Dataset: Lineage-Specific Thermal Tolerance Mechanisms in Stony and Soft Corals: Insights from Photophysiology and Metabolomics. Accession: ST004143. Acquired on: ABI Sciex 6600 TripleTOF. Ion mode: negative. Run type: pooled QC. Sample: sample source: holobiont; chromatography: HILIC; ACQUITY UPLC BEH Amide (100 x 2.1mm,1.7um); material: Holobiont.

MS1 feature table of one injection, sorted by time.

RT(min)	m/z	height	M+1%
0.43	366.131	8.5e6	-
0.43	353.216	8.2e6	-
0.43	380.714	8.1e6	-
0.43	240.051	7.5e6	-
0.43	421.299	6.0e6	-
0.43	106.030	5.9e6	-
0.43	90.035	5.7e6	-
0.43	143.025	5.7e6	-
0.43	577.286	5.3e6	-
0.43	449.331	5.1e6	-
0.43	198.077	4.4e6	-
0.43	229.062	4.1e6	-
0.43	499.157	3.3e6	-
0.43	369.094	3.2e6	-
0.43	228.078	2.7e6	-
0.43	190.065	2.7e6	-
0.44	309.073	1.3e7	-
0.44	248.093	1.3e7	-
0.44	282.186	1.2e7	-
0.44	110.001	1.1e7	-
0.44	249.052	1.1e7	-
0.44	252.088	9.6e6	-
0.44	244.109	8.2e6	-
0.44	82.006	7.6e6	-
0.44	131.061	6.5e6	-
0.44	137.025	4.8e6	-
0.44	113.037	4.6e6	-
0.44	176.072	4.3e6	-
0.44	280.913	4.0e6	-
0.44	605.448	3.7e6	-
0.44	374.100	2.2e6	-
0.45	417.211	1.3e7	-
0.45	125.024	9.1e6	-
0.45	288.099	7.8e6	-
0.45	131.025	7.4e6	-
0.45	121.007	7.3e6	-
0.45	206.070	5.9e6	-
0.45	308.125	5.2e6	-
0.45	293.114	4.2e6	-
0.45	393.094	3.5e6	-
0.45	183.012	3.5e6	-
0.45	215.046	3.3e6	-
0.46	186.041	1.2e7	-
0.46	80.014	7.7e6	-
0.46	166.044	7.1e6	-
0.46	441.152	6.6e6	-
0.46	493.299	6.2e6	-
0.46	328.899	3.9e6	-
0.46	274.084	3.8e6	-
0.46	419.108	3.1e6	-
0.46	273.088	3.1e6	-
0.47	519.174	1.3e7	-
0.47	303.099	1.1e7	-
0.47	448.065	8.6e6	39
0.47	121.017	7.0e6	-
0.47	120.002	5.7e6	-
0.47	188.047	5.7e6	-
0.47	153.039	5.0e6	-
0.47	323.169	4.8e6	-
0.47	275.023	4.8e6	-
0.47	134.025	4.7e6	-
0.47	783.203	4.0e6	-
0.47	425.121	3.7e6	-
0.49	192.067	1.1e7	-
0.49	423.014	1.1e7	-
0.49	97.030	1.1e7	-
0.49	271.040	9.7e6	-
0.49	136.999	6.7e6	-
0.49	93.009	6.6e6	-
0.49	169.014	5.4e6	-
0.49	538.205	5.2e6	-
0.49	309.153	4.8e6	-
0.49	109.030	2.5e6	-
0.50	591.431	1.4e7	54
0.50	241.083	1.2e7	-
0.50	874.301	1.1e7	-
0.50	549.185	1.1e7	-
0.50	155.035	8.8e6	-
0.50	563.200	8.5e6	-
0.50	577.415	8.1e6	-
0.50	85.004	7.8e6	-
0.50	724.309	6.3e6	-
0.50	162.020	5.3e6	-
0.50	455.256	5.2e6	-
0.50	552.221	4.6e6	-
0.50	651.215	3.5e6	-
0.50	314.213	3.5e6	-
0.50	383.073	3.4e6	-
0.51	210.077	1.1e7	-
0.51	586.451	1.1e7	-
0.51	91.030	1.0e7	-
0.51	300.169	9.6e6	-
0.51	266.067	8.3e6	-
0.51	318.110	7.2e6	-
0.51	94.030	7.2e6	-
0.51	272.068	6.3e6	-
0.51	274.003	5.1e6	-
0.51	442.190	4.6e6	-
0.51	406.126	4.6e6	-
0.51	362.136	4.0e6	-
0.52	286.181	1.3e7	-
0.52	302.176	1.3e7	-
0.52	157.041	1.2e7	-
0.52	208.049	1.2e7	-
0.52	633.204	1.0e7	-
0.52	173.036	9.9e6	-
0.52	183.041	9.8e6	-
0.52	236.068	9.5e6	-
0.52	426.229	8.9e6	-
0.52	134.000	8.1e6	-
0.52	109.017	7.7e6	-
0.52	153.043	6.5e6	-
0.52	113.024	6.0e6	-
0.52	361.115	5.8e6	-
0.52	251.068	5.6e6	-
0.52	75.009	4.8e6	-
0.52	199.025	4.7e6	-
0.52	291.099	4.4e6	-
0.52	447.153	4.3e6	-
0.52	178.015	4.0e6	-
0.52	217.098	3.6e6	-
0.52	82.954	3.5e6	-
0.52	286.084	3.4e6	-
0.52	511.177	3.1e6	-
0.53	178.051	1.4e7	-
0.53	202.062	1.3e7	-
0.53	216.078	1.1e7	-
0.53	294.109	8.5e6	-
0.53	204.042	6.1e6	-
0.53	413.157	4.9e6	-
0.54	248.068	1.2e7	-
0.54	277.083	9.7e6	-
0.54	647.185	9.3e6	-
0.54	428.245	8.7e6	-
0.54	610.189	7.7e6	-
0.54	617.211	5.9e6	-
0.54	304.094	3.9e6	-
0.54	127.059	2.8e6	-
0.55	348.120	1.4e7	-
0.55	79.957	1.2e7	-
0.55	556.256	1.1e7	-
0.55	653.302	1.1e7	-
0.55	204.078	1.0e7	-
0.55	408.142	8.1e6	-
0.55	603.449	7.7e6	-
0.55	775.235	7.3e6	-
0.55	161.036	6.3e6	-
0.55	531.139	6.2e6	-
0.55	143.025	4.1e6	-
0.55	381.130	2.7e6	-
0.56	446.121	1.3e7	-
0.56	434.157	1.2e7	-
0.56	661.204	1.1e7	-
0.56	217.062	1.1e7	-
0.56	635.221	9.2e6	-
0.56	87.009	6.9e6	-
0.56	260.077	6.9e6	-
0.56	629.272	6.2e6	-
0.56	164.035	5.7e6	-
0.56	99.009	5.7e6	-
0.56	472.234	4.9e6	-
0.56	366.094	4.7e6	-
0.56	289.083	3.0e6	-
0.57	207.012	1.4e7	-
0.57	618.478	1.3e7	44
0.57	276.063	1.2e7	-
0.57	236.057	9.6e6	-
0.57	413.121	9.1e6	-
0.57	432.105	8.0e6	-
0.57	577.179	8.0e6	-
0.57	190.051	7.3e6	-
0.57	494.179	6.7e6	-
0.57	494.143	6.6e6	-
0.57	713.305	6.6e6	-
0.57	536.154	6.5e6	-
0.57	352.071	6.0e6	-
0.57	600.431	5.7e6	-
0.57	288.063	4.4e6	-
0.57	335.089	4.3e6	-
0.57	355.115	4.3e6	-
0.57	542.239	3.1e6	-
0.58	156.030	1.4e7	-
0.58	112.972	1.2e7	-
0.58	197.057	1.0e7	-
0.58	239.031	1.0e7	-
0.58	201.067	1.0e7	-
0.58	420.105	9.5e6	-
0.58	514.245	9.1e6	-
0.58	697.299	8.1e6	-
0.58	600.245	8.0e6	-
0.58	444.239	7.6e6	-
0.58	208.062	7.3e6	-
0.58	290.079	6.7e6	-
0.58	262.083	6.3e6	-
0.58	256.083	6.1e6	-
0.58	179.022	5.9e6	-
0.58	574.416	4.8e6	-
0.58	837.546	4.3e6	-
0.58	607.425	4.3e6	-
0.58	258.098	3.9e6	-
0.58	616.191	3.7e6	-
0.58	906.327	3.7e6	-
0.58	168.067	3.2e6	-
0.58	194.997	3.2e6	-
0.58	225.052	3.2e6	-
0.60	558.235	1.3e7	28
0.60	525.173	1.3e7	32
0.60	232.062	7.5e6	-
0.60	299.079	5.6e6	-
0.60	545.259	3.2e6	-
0.61	379.983	8.1e6	-
0.63	319.094	7.8e6	-
0.63	781.279	7.3e6	-
0.63	236.024	6.3e6	-
0.63	821.545	5.0e6	-
0.63	292.083	4.3e6	-
0.63	196.044	3.4e6	-
0.64	299.089	1.2e7	-
0.64	356.135	1.1e7	-
0.64	348.084	9.7e6	-
0.64	937.514	7.7e6	-
0.64	437.120	6.6e6	-
0.64	865.514	5.9e6	-
0.64	169.051	5.3e6	-
0.64	438.117	4.7e6	-
0.64	184.025	4.4e6	-
0.64	118.030	4.4e6	-
0.64	180.981	4.0e6	-
0.64	265.148	3.7e6	-
0.64	200.057	3.6e6	-
0.64	841.514	3.3e6	-
0.65	171.041	9.8e6	-
0.65	171.012	8.8e6	-
0.65	174.020	8.7e6	-
0.65	413.163	8.6e6	-
0.65	244.083	8.5e6	-
0.65	634.473	8.1e6	-
0.65	141.019	7.3e6	-
0.65	414.229	6.8e6	-
0.65	445.309	6.8e6	-
0.65	245.067	6.2e6	-
0.65	143.025	4.8e6	-
0.65	496.157	4.7e6	-
0.65	100.817	4.5e6	-
0.65	244.073	4.4e6	-
0.65	255.063	4.4e6	-
0.65	200.047	3.9e6	-
0.66	269.078	1.3e7	-
0.66	791.499	1.3e7	53
0.66	480.381	1.3e7	-
0.66	464.168	1.2e7	-
0.66	429.278	1.1e7	-
0.66	248.080	1.0e7	-
0.66	505.339	1.0e7	-
0.66	111.045	1.0e7	-
0.66	137.996	9.8e6	-
0.66	351.221	9.6e6	-
0.66	271.048	9.6e6	-
0.66	199.073	8.9e6	-
0.66	544.256	8.8e6	-
0.66	578.347	8.3e6	-
0.66	420.105	8.2e6	-
0.66	392.147	8.2e6	-
0.66	325.104	8.2e6	-
0.66	274.093	7.8e6	-
0.66	547.352	7.7e6	-
0.66	111.009	7.5e6	-
0.66	793.512	7.1e6	-
0.66	337.206	7.0e6	-
0.66	322.105	6.9e6	-
0.66	282.062	6.8e6	-
0.66	737.454	6.8e6	-
0.66	295.301	6.2e6	-
0.66	315.197	6.2e6	-
0.66	259.243	6.1e6	-
0.66	485.141	6.1e6	-
0.66	185.046	6.0e6	-
0.66	115.030	6.0e6	-
0.66	381.094	5.3e6	-
0.66	395.110	5.0e6	-
0.66	281.285	4.8e6	-
0.66	539.098	4.6e6	-
0.66	176.035	4.5e6	-
0.66	285.117	4.0e6	-
0.66	642.215	3.9e6	-
0.66	178.070	3.8e6	-
0.66	264.088	3.8e6	-
0.66	530.240	3.8e6	-
0.66	268.083	3.7e6	-
0.67	251.202	1.2e7	-
0.67	171.066	1.0e7	-
0.67	393.301	9.9e6	-
0.67	365.270	8.9e6	-
0.67	453.370	8.5e6	-
0.67	815.499	8.1e6	52
0.67	819.530	7.9e6	-
0.67	249.186	7.4e6	-
0.67	839.499	7.0e6	-
0.67	241.218	6.9e6	-
0.67	333.207	6.4e6	-
0.67	767.263	6.3e6	-
0.67	696.509	5.8e6	-
0.67	505.204	5.2e6	-
0.67	347.259	4.8e6	-
0.67	229.196	4.6e6	-
0.67	291.197	4.3e6	-
0.67	656.232	3.3e6	-
0.68	227.075	7.8e6	-
0.68	817.512	5.3e6	-
0.69	750.553	9.3e6	-
0.69	135.020	8.4e6	-
0.69	269.024	7.5e6	-
0.69	148.041	7.4e6	-
0.69	736.538	5.4e6	-
0.69	393.131	4.8e6	-
0.69	82.030	2.7e6	-
0.71	215.056	1.2e7	-
0.71	313.014	1.1e7	-
0.71	196.911	1.1e7	-
0.71	165.092	1.1e7	-
0.71	559.238	3.6e6	-
0.71	82.041	2.9e6	-
0.71	208.026	2.9e6	-
0.71	225.052	1.9e6	-
0.72	155.035	1.1e7	-
0.72	201.041	8.5e6	-
0.72	87.020	3.8e6	-
0.72	112.017	3.0e6	-
0.73	329.249	5.4e6	-
0.73	236.024	5.4e6	-
0.73	253.029	5.2e6	-
0.73	215.002	4.8e6	-
0.73	187.025	2.8e6	-
0.73	307.264	2.6e6	-
0.73	153.039	2.2e6	-
0.73	136.943	1.5e6	-
0.74	789.555	1.1e7	37
0.74	209.077	9.1e6	-
0.74	122.976	7.2e6	-
0.74	441.103	3.6e6	-
0.74	308.982	3.2e6	-
0.74	223.061	2.6e6	-
0.75	379.983	7.9e6	22
0.75	209.081	6.6e6	-
0.75	258.050	5.0e6	-
0.75	297.280	2.6e6	-
0.75	185.065	2.4e6	-
0.75	157.051	2.2e6	-
0.75	123.020	2.1e6	-
0.75	75.009	2.1e6	-
0.76	183.030	5.4e6	-
0.76	198.006	2.2e6	-
0.76	230.997	2.1e6	-
0.76	236.990	1.8e6	-
0.76	107.025	1.3e6	-
0.77	546.112	8.1e6	-
0.77	267.233	5.7e6	-
0.77	370.114	4.7e6	-
0.77	121.004	3.7e6	-
0.77	449.087	3.1e6	-
0.78	386.109	1.1e7	-
0.78	203.083	7.8e6	-
0.78	285.073	7.6e6	-
0.78	269.249	7.5e6	-
0.78	134.000	6.1e6	-
0.78	121.017	6.1e6	-
0.78	589.216	3.9e6	-
0.78	125.012	3.7e6	-
0.78	414.229	2.7e6	-
0.78	175.015	2.6e6	-
0.78	283.003	2.5e6	-
0.78	238.036	2.1e6	-
0.78	395.074	2.1e6	-
0.78	222.041	2.0e6	-
0.79	221.057	1.3e7	10
0.79	148.924	1.0e7	-
0.79	91.030	8.7e6	-
0.79	150.922	8.6e6	-
0.79	89.015	8.1e6	-
0.79	125.024	7.3e6	-
0.79	411.312	5.9e6	35
0.79	392.146	5.7e6	-
0.79	148.004	5.7e6	-
0.79	200.020	4.7e6	-
0.79	108.020	4.6e6	-
0.79	171.030	3.2e6	-
0.79	137.025	2.4e6	-
0.79	470.255	1.8e6	-
0.79	95.025	1.4e6	-
0.80	143.035	1.3e7	-
0.80	78.919	8.8e6	-
0.80	99.020	5.7e6	-
0.80	239.202	4.5e6	-
0.80	153.031	3.7e6	-
0.80	494.117	3.6e6	-
0.80	191.083	3.0e6	-
0.80	230.013	2.6e6	-
0.80	596.210	2.5e6	-
0.80	299.202	2.3e6	-
0.80	109.030	2.0e6	-
